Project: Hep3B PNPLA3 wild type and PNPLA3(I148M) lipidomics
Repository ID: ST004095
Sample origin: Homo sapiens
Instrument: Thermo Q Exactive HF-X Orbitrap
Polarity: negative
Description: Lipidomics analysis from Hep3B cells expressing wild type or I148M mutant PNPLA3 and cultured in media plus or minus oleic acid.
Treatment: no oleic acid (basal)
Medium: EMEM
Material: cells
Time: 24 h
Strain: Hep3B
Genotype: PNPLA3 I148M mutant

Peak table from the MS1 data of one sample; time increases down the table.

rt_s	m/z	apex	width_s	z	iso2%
734	927.5387	3.8e4	7	-	-
734	203.1362	3.6e4	7	-	-
735	875.5663	2.0e5	12	-	-
735	902.5148	2.0e5	11	1	27
735	763.5383	5.9e4	12	-	-
735	232.9313	4.3e4	14	-	-
735	1032.4739	4.1e4	11	-	-
735	812.9739	4.1e4	5	-	-
735	230.9859	4.0e4	10	-	-
736	897.5029	7.6e4	10	-	-
736	970.5009	7.6e4	12	1	-
736	407.1686	6.0e4	17	-	-
737	777.6343	2.4e5	26	-	-
737	232.9863	4.1e4	14	-	-
737	645.4490	4.0e4	17	-	-
737	1038.4892	3.8e4	5	-	-
737	826.6336	1.4e5	16	1	-
737	233.9302	4.7e4	18	-	-
738	212.9787	2.9e5	68	-	-
738	299.9189	1.5e5	15	-	-
738	930.6233	1.1e5	14	1	-
738	952.5509	6.8e4	11	-	-
738	581.1378	4.6e4	14	-	-
738	469.4257	3.4e4	13	-	-
739	762.5360	1.8e5	15	-	-
739	329.0325	1.0e5	16	-	-
739	484.9999	9.7e4	35	-	-
739	795.5872	8.5e4	8	-	-
739	271.0160	7.6e4	12	-	-
740	226.9781	2.0e5	14	-	-
740	203.0596	6.9e4	57	-	-
741	800.5460	2.6e5	20	-	-
741	310.9307	5.4e4	24	-	-
741	316.9477	5.1e4	12	-	-
741	690.5072	3.6e4	13	-	-
741	629.4430	3.5e4	9	-	-
742	799.5501	1.7e5	7	-	-
742	769.5726	1.3e5	19	-	-
742	300.0964	8.2e4	26	-	-
742	910.5777	8.1e4	19	-	-
742	786.5669	6.6e4	14	-	-
742	216.8791	4.1e4	16	-	-
743	698.5132	1.5e5	7	1	-
743	864.5707	9.2e4	20	-	-
743	805.6662	8.9e4	7	1	-
743	356.1438	4.1e4	13	-	-
743	822.5257	3.7e4	8	-	-
744	687.4970	2.7e5	13	1	15
744	965.5542	5.2e4	14	-	-
744	304.9139	4.7e4	19	-	-
745	248.9727	2.2e5	61	-	-
745	990.5664	5.3e4	12	1	-
745	283.1914	3.4e4	11	-	-
746	1046.6191	1.1e5	4	-	-
746	724.5294	1.1e5	7	1	-
746	264.9343	4.5e4	19	-	-
746	979.5613	4.2e4	5	-	-
746	743.6333	4.1e4	9	-	-
746	311.2229	3.9e4	6	-	-
746	1032.5386	3.8e4	10	-	-
746	981.5698	1.4e5	5	1	-
746	911.5733	1.4e5	5	1	-
746	713.5128	9.2e4	11	-	-
746	973.5416	6.0e4	5	-	-
747	562.5206	1.1e5	5	-	-
747	824.5833	7.5e4	4	-	-
747	905.5568	7.4e4	6	-	-
747	788.5813	6.2e4	9	-	-
747	598.4969	5.6e4	5	-	-
748	946.5802	2.7e5	5	1	-
748	914.5349	2.7e5	5	-	-
748	762.5667	1.7e5	12	-	-
748	808.5111	1.4e5	6	-	-
749	956.5545	1.1e5	3	-	-
750	908.5194	3.1e5	6	-	-
750	720.5456	2.5e5	7	-	-
750	1509.1554	2.1e5	6	1	-
750	948.5925	1.9e5	6	-	-
750	1613.1521	9.2e4	6	-	-
751	1647.1413	1.9e5	8	-	-
751	1606.1218	1.9e5	8	-	-
751	1614.1601	1.7e5	4	-	-
751	1622.1297	1.7e5	5	-	-
751	862.5212	1.3e5	3	-	-
752	1640.1809	2.3e5	9	1	-
752	784.9278	1.9e5	6	-	-
752	1639.1692	1.3e5	5	-	-
753	769.5441	1.9e5	7	-	-
753	1607.1276	2.5e5	7	-	-
753	1524.0995	2.5e5	7	1	100
753	736.5305	1.9e5	7	-	-
753	1536.1804	1.6e5	8	-	-
754	214.3960	3.1e5	4	-	-
754	1576.1356	2.9e5	9	-	-
754	302.8283	1.8e5	19	-	-
754	214.1345	1.7e5	39	-	-
755	797.9258	2.3e5	7	-	-
756	201.4000	2.4e5	17	-	-
757	1577.1368	2.4e5	5	-	-
757	201.3945	2.4e5	17	-	-
759	805.1803	2.7e5	11	-	-
759	804.3872	2.4e5	11	-	-
759	868.6086	2.4e5	24	-	-
759	1578.1461	2.1e5	8	-	-
760	811.3115	2.3e5	12	-	-
760	941.5530	1.7e5	12	-	-
762	918.5547	2.9e5	17	1	-
763	804.7160	2.8e5	4	-	-
763	888.5366	2.2e5	15	-	-
764	869.6068	1.8e5	11	-	-
764	207.6481	1.5e5	15	-	-
764	207.6530	1.3e5	11	-	-
765	649.5143	2.7e5	11	-	-
765	823.6585	1.6e5	11	-	-
766	846.4809	2.4e5	12	-	-
766	900.5858	2.2e5	14	-	-
766	652.5141	2.2e5	4	-	-
767	1544.0855	1.2e5	6	-	-
768	1434.0534	2.2e5	5	1	-
768	961.5532	1.4e5	8	-	-
769	249.9779	1.2e5	17	-	-
769	800.5451	9.9e4	11	-	-
770	803.6194	1.4e5	11	-	-
770	830.1639	1.2e5	9	-	-
771	966.5667	1.2e5	8	-	-
772	872.4975	2.9e5	10	1	-
772	1614.1667	2.7e5	7	-	-
772	742.1772	2.4e5	10	1	-
772	804.1679	2.0e5	6	1	-
772	1570.1032	1.6e5	10	-	-
772	817.5783	1.4e5	15	-	-
773	1641.1882	2.0e5	12	-	-
773	242.9432	1.5e5	19	-	-
774	878.5141	2.4e5	8	-	-
774	742.9218	2.2e5	6	1	-
774	748.4703	1.6e5	7	-	-
774	760.5139	1.5e5	6	-	-
774	742.6009	3.1e5	7	-	-
774	1615.1693	2.4e5	9	-	-
774	736.6773	1.7e5	8	-	-
774	1075.8832	1.6e5	5	-	-
774	650.5184	1.3e5	5	-	-
775	816.5746	2.7e5	25	-	-
776	862.5594	2.6e5	12	-	-
776	1044.8568	2.3e5	8	-	-
777	860.5431	2.5e5	5	-	-
777	1484.0676	2.1e5	11	-	-
777	483.4418	9.6e4	4	-	-
779	736.5289	2.7e5	8	1	-
779	302.8329	1.4e5	14	-	-
781	1561.1033	2.6e5	12	1	-
781	1485.0711	2.3e5	14	-	-
781	852.5767	1.7e5	22	-	-
781	303.2327	1.9e5	7	-	-
782	214.3947	2.5e5	9	-	-
782	701.5844	1.9e5	15	-	-
782	818.5583	1.6e5	7	-	-
783	597.5287	3.0e5	5	-	-
783	1075.8860	1.9e5	8	1	-
784	664.5144	1.9e5	6	-	-
784	1582.0947	1.1e5	5	1	-
785	747.6170	2.5e5	25	-	-
785	731.6213	1.8e5	10	-	-
785	710.6500	1.7e5	30	-	-
785	1549.1215	9.6e4	6	-	-
785	297.1530	8.6e4	4	-	-
786	652.5130	2.1e5	5	-	-
786	481.3321	1.9e5	24	-	-
786	473.2821	1.8e5	18	-	-
786	964.4855	1.2e5	5	-	-
786	878.5900	1.1e5	32	-	-
786	440.4190	9.3e4	18	-	-
787	829.5805	1.5e5	63	-	-
787	808.5881	1.2e5	3	-	-
787	294.1791	8.5e4	13	-	-
787	761.5167	7.1e4	6	-	-
788	1327.8103	2.1e5	8	1	-
788	940.5500	1.5e5	28	1	-
788	922.5140	7.1e4	4	-	-
788	924.5921	1.9e5	10	-	-
788	1140.7274	1.1e5	6	-	-
788	866.5831	8.2e4	8	-	-
788	650.5170	7.9e4	12	-	-
788	1621.1222	5.9e4	4	-	-
788	280.9830	5.7e4	18	-	-
789	244.9851	1.4e5	517	-	-
789	704.5237	9.8e4	10	1	-
789	821.5665	9.1e4	11	-	-
789	853.5792	7.7e4	8	-	-
789	1574.1357	6.9e4	11	-	-
790	1617.1852	8.2e4	16	-	-
790	830.1415	6.1e4	15	-	-
791	960.5510	1.6e5	19	-	-
791	555.4979	4.7e4	4	-	-
791	968.5702	4.5e4	4	-	-
792	1591.1689	1.4e5	6	-	-
792	411.3842	6.9e4	18	-	-
792	879.5944	5.5e4	20	-	-
792	823.6599	5.4e4	17	-	-
792	221.8785	3.5e4	13	-	-
